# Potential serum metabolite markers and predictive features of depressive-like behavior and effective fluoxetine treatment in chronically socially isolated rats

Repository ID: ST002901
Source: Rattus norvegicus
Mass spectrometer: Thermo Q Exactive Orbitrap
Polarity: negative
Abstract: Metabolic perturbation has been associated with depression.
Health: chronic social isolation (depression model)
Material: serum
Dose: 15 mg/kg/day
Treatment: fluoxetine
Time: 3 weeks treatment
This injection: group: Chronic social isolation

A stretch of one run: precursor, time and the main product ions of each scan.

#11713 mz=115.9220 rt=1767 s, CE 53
53.6310   81
67.2119   90
78.1389   85
86.5715   86
103.0471   100

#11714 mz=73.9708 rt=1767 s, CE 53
50.9750   86
62.6906   100
66.1113   92
71.7052   87

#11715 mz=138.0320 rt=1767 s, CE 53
59.0234   78
59.5101   64
62.8741   75
63.4704   74
65.4446   70
72.6807   74
100.8035   97
121.7682   100
125.8092   83
128.7019   81
134.4611   71

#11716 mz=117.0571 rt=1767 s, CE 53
73.0296   18
93.8901   14
99.9269   100

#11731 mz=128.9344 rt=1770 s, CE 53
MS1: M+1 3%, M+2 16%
74.1499   88
102.9876   87
103.7590   100
103.7812   91
110.4677   93
116.1338   97
120.8062   99

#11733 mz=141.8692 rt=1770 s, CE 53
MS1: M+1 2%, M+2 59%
52.2506   100
57.4623   76
62.3505   83

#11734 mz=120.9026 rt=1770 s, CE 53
56.9006   84
61.0653   80
118.0037   100

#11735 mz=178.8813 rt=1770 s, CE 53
50.3482   18
53.0552   24
54.4545   20
56.4071   22
57.9754   100
88.7930   21

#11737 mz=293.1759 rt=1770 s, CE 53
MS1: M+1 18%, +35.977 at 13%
56.7388   74
63.7417   87
89.0167   100
125.6008   88
255.7532   98

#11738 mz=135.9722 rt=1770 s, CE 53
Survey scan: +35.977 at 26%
58.9713   99
74.0305   100
101.9419   99

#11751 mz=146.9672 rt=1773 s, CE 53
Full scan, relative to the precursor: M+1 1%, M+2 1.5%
61.9883   100

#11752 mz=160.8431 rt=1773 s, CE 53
72.0193   10
78.0216   9
97.0799   10
156.1708   10
160.8432   100

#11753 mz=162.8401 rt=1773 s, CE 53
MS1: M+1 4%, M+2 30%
50.3800   11
100.8506   13
108.5114   14
156.9756   14
161.2603   12
162.8404   100

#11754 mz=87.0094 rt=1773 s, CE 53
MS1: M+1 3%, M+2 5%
62.1818   89
87.0094   100

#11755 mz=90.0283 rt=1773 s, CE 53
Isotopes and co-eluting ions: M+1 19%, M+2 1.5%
59.2861   15
61.3154   16
70.9548   15
84.4024   16
87.1168   16
90.0286   100

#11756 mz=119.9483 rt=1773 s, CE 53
59.2340   5
61.9883   100
67.7449   4
89.3336   4
98.8033   5
114.0909   5
116.5527   5

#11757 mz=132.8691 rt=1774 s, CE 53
55.5672   29
57.2905   28
91.9753   47
132.8692   100

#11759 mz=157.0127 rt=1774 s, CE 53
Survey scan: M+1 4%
54.2379   73
79.2155   79
91.6605   80
108.5971   91
113.7652   100

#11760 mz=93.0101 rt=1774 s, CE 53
65.0147   71
84.9225   48
93.0105   100

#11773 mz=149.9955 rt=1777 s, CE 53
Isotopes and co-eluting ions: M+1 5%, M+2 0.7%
53.6783   100
67.0722   99

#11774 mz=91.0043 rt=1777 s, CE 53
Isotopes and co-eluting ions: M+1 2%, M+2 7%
62.9600   85
69.3439   88
85.8808   100

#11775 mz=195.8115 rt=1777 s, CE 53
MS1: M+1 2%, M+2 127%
53.0154   6
160.8433   100
188.0501   8
195.8121   31

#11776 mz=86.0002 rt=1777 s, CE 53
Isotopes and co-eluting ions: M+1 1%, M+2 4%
52.7237   23
56.2579   27
68.3093   30
73.1947   25
86.0003   100

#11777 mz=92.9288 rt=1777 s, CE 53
55.9409   74
56.9874   72
58.0403   62
65.0145   100
82.0450   65
92.9288   75

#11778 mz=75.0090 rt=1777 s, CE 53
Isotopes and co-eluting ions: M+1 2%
55.8933   21
63.9316   20
64.9717   20
65.6353   19
75.0089   100

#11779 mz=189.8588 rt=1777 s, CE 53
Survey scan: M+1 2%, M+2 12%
61.9882   100
91.9760   32
92.9582   29
107.0239   27
143.8668   69
161.8763   49

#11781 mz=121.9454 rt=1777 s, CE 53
57.8946   22
61.9883   100
78.9568   24
91.9754   25
92.1050   22
94.9068   26

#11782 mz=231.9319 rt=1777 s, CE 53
61.9883   100
91.9738   66
138.8199   53
217.1195   55

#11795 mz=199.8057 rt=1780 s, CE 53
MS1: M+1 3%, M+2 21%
83.9256   35
162.8402   100
164.8373   91
199.8059   86

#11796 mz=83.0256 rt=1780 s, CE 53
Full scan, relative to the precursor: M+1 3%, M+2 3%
55.4613   29
57.0960   32
83.0254   100
